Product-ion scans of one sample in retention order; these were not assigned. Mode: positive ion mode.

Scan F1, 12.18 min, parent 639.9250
mz|int
59.056|121
213.119|87
219.144|79
291.235|180
301.196|73
308.670|104
404.972|110
409.492|76
420.228|110
470.077|73
504.444|107
559.344|118
559.434|84
580.438|70
599.440|79
606.390|999
606.869|139
606.900|771
607.383|99
607.414|149
612.389|104
617.852|107

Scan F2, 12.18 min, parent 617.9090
mz|int
75.046|255
133.089|319
188.102|203
209.130|132
264.918|164
289.172|267
390.242|690
391.228|167
408.224|112
459.311|144
466.312|283
500.451|259
517.426|112
539.323|171
547.354|128
583.376|367
583.908|124
584.371|999
584.396|424
584.878|562
597.047|128
600.841|144

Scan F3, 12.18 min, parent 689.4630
mz|int
59.056|386
103.073|264
117.091|508
143.096|569
162.894|548
195.126|355
238.184|467
245.156|315
361.260|457
382.031|325
490.073|335
503.306|376
549.479|999
549.498|534
606.414|274
609.389|254
646.379|264
654.895|335
656.442|416
656.938|416
667.393|332
683.347|325

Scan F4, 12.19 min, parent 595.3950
mz|int
89.064|999
123.080|256
133.083|230
144.076|289
166.089|294
292.221|203
367.281|523
377.204|310
391.186|251
486.154|230
488.292|198
562.369|729
562.885|406
592.596|160

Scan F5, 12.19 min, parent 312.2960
mz|int
88.081|26
89.080|28
102.099|39
109.103|27
117.071|46
120.086|39
126.986|30
131.087|41
144.091|27
157.096|34
171.110|34
201.044|32
227.164|50
254.148|32
256.263|999
257.269|254
257.284|58
269.124|33
270.140|33
270.288|41
271.143|63
298.183|45

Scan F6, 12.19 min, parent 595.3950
mz|int
117.097|117
144.078|135
166.085|124
177.132|102
211.143|106
287.964|523
317.236|135
324.889|106
376.215|113
377.329|106
422.249|252
423.733|110
447.314|124
471.237|183
480.349|132
529.352|121
537.168|150
549.394|124
555.316|110
562.375|999
562.892|209
568.547|117

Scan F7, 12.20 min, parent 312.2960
mz|int
74.061|28
88.076|72
116.111|48
131.077|30
139.113|39
144.135|28
144.144|48
184.111|64
184.123|37
200.202|31
201.125|28
213.116|35
214.237|31
217.167|52
231.124|42
240.086|28
241.096|34
256.263|999
257.265|109
257.284|57
258.032|51
271.114|41

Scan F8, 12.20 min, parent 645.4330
mz|int
114.947|460
117.086|735
117.093|999
193.113|444
221.129|729
222.130|539
232.040|460
255.218|555
271.154|444
277.207|507
387.719|824
441.358|888
447.301|523
513.491|460
544.354|507
564.381|523
584.885|428
608.197|444
630.617|412

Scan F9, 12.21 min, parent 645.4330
mz|int
103.078|358
117.090|530
175.137|456
177.092|320
184.070|370
186.121|370
233.151|308
295.318|850
313.211|444
329.190|444
384.098|999
424.270|912
429.288|579
438.286|333
461.288|432
536.315|308
548.412|839
562.356|395
612.460|949
626.068|407
627.341|308
635.927|407

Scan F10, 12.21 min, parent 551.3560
mz|int
57.037|339
59.055|203
69.071|245
89.061|390
133.088|635
144.078|271
161.124|364
166.091|390
249.152|212
296.168|254
421.242|220
428.310|237
505.405|212
507.419|262
518.347|372
524.387|229
530.335|999
534.314|500
551.356|575

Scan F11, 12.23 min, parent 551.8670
mz|int
103.073|144
144.074|234
152.104|204
153.070|323
177.132|174
180.100|144
209.119|210
283.277|144
289.166|264
345.778|347
384.208|144
385.966|144
411.236|162
418.197|144
471.345|174
511.041|174
512.235|180
512.362|677
518.332|389
518.345|999
518.844|533
534.277|234

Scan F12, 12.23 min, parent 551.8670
mz|int
89.060|271
131.068|187
133.087|139
254.150|145
265.165|169
293.217|139
297.279|422
297.293|247
358.315|145
384.201|448
402.232|193
422.175|169
456.212|181
479.243|151
511.296|247
511.388|157
512.298|145
512.374|398
518.348|999
518.848|459
519.826|145
551.863|278

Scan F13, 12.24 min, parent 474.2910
mz|int
81.068|381
153.097|436
166.166|436
175.039|599
209.072|399
218.102|454
290.181|654
294.125|381
311.927|454
324.327|726
330.922|618
335.169|381
369.347|581
430.293|472
431.389|454
434.267|999
434.290|472

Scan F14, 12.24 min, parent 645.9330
mz|int
95.084|418
117.089|527
131.113|418
160.104|445
175.132|513
206.140|985
218.183|378
305.208|472
366.976|324
423.222|378
425.266|405
457.228|405
557.504|365
561.368|338
627.520|378
628.484|365
643.352|365
645.934|999

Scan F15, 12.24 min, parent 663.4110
mz|int
159.140|319
183.110|333
259.131|347
322.945|333
351.234|416
373.228|347
396.039|347
445.372|347
485.754|458
487.397|916
520.373|860
543.271|458
551.351|347
555.543|402
563.355|361
571.353|999
597.325|347
615.945|347
634.424|333
634.451|361
634.923|347
645.752|333

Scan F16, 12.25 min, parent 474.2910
mz|int
83.087|555
89.998|555
93.075|732
124.079|777
133.085|976
134.091|976
222.048|555
237.162|755
274.708|621
331.142|599
363.229|577
393.163|533
393.277|555
403.004|710
431.236|533
434.262|955
439.345|644
443.712|932
447.250|555
465.357|999

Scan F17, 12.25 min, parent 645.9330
mz|int
98.105|508
99.078|911
101.100|561
155.112|421
157.124|806
254.148|421
307.067|473
357.042|421
410.998|473
437.275|473
472.245|526
474.321|929
510.742|491
551.335|876
557.500|911
606.334|491
612.400|999
617.416|684
632.769|754
633.139|508

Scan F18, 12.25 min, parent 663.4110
mz|int
221.197|287
248.132|300
301.082|374
309.282|562
333.204|287
334.958|624
386.965|350
404.229|350
426.682|287
487.095|325
490.433|350
523.496|399
550.259|612
551.329|300
579.290|287
607.427|599
616.377|424
622.341|374
629.399|462
634.426|999
634.908|350
656.776|312

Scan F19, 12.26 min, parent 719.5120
mz|int
181.900|853
385.083|756
474.315|926
591.311|780
694.417|999

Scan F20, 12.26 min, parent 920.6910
mz|int
69.075|18
133.081|41
133.093|44
161.117|13
175.100|16
177.112|90
205.145|16
265.168|51
313.311|31
314.316|27
323.172|14
353.226|20
575.095|14
633.549|17
785.855|25
815.635|18
891.465|13
903.656|93
903.689|16
904.661|129
912.396|33
920.686|999

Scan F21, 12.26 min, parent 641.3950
mz|int
57.035|744
59.049|553
101.064|553
117.087|850
204.146|489
217.136|468
222.156|765
297.152|510
303.131|468
310.208|680
327.194|872
335.259|872
430.249|553
470.088|744
555.340|999
562.392|532
612.907|893
620.405|489
621.070|532
623.022|978
623.397|510
630.811|510

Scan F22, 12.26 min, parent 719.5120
mz|int
115.074|622
147.109|438
160.122|286
222.154|999
229.164|428
253.125|326
661.473|265
702.427|367

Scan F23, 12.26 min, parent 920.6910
mz|int
87.044|55
133.087|153
161.123|32
175.102|41
177.120|117
221.135|31
265.164|38
265.175|34
313.322|85
485.305|33
533.448|43
577.472|52
578.464|36
582.880|32
617.374|23
628.936|22
777.842|21
903.664|122
903.703|30
904.639|63
904.694|88
920.681|999

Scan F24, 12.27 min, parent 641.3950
mz|int
103.039|517
115.078|553
131.107|464
175.118|999
179.074|428
311.212|642
342.043|517
363.353|607
385.390|553
410.660|749
438.296|714
468.682|553
469.106|517
541.388|607
548.394|428
586.315|482
597.453|500
601.368|714
623.428|678
625.213|464
631.924|892
634.274|446

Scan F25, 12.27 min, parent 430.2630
mz|int
87.041|272
95.091|999
133.080|378
151.146|363
153.072|545
163.121|288
173.128|303
180.978|272
187.102|378
187.152|590
206.036|272
206.088|303
217.099|272
226.953|363
249.178|409
261.181|272
265.119|288
316.064|288
329.002|318
389.284|817
390.263|318
390.317|560

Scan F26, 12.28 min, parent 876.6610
mz|int
89.058|17
95.091|22
125.140|20
127.145|17
133.083|47
133.090|32
147.108|19
161.113|19
175.108|19
177.116|43
221.142|41
265.164|38
309.199|19
313.312|22
357.345|23
401.373|22
635.384|21
833.968|17
859.635|223
860.632|54
860.658|50
876.663|999

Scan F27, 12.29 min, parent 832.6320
mz|int
117.088|23
133.084|62
133.093|76
161.119|52
175.098|28
177.114|115
221.086|56
221.139|129
265.161|27
310.205|25
313.311|89
313.332|31
355.064|64
356.067|44
357.337|64
441.264|32
505.124|24
591.341|25
815.615|347
816.613|37
816.635|25
832.633|999

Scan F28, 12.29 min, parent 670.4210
mz|int
128.076|245
141.164|207
142.117|226
191.052|236
210.149|283
213.222|217
257.243|660
273.107|245
285.190|207
301.277|207
301.287|999
459.286|453
524.339|255
554.350|358
586.357|462
607.355|217
612.926|236
622.432|283
634.411|339
634.430|302
634.918|536
652.071|302

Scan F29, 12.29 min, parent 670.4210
mz|int
111.122|430
186.120|458
215.151|347
219.183|416
284.270|361
312.309|624
389.242|472
442.336|347
443.326|486
501.190|375
538.356|388
540.237|638
553.176|333
554.368|333
598.354|999
612.907|333
613.268|388
629.334|402
629.405|333
635.416|361
641.650|347
651.507|347

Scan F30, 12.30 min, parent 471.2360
mz|int
107.088|20
111.121|18
123.939|15
135.114|17
142.938|34
201.139|15
227.184|24
233.226|19
291.091|18
302.969|21
313.255|15
316.168|25
317.252|15
351.285|18
372.164|15
372.265|15
384.332|19
389.414|15
395.370|46
413.356|16
413.372|44
471.235|999

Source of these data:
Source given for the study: cover crops
Preparation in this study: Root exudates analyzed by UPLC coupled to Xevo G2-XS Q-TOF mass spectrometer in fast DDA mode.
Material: root exudate
Dataset: CoverCrop RootExudates LCMS/MS DDA
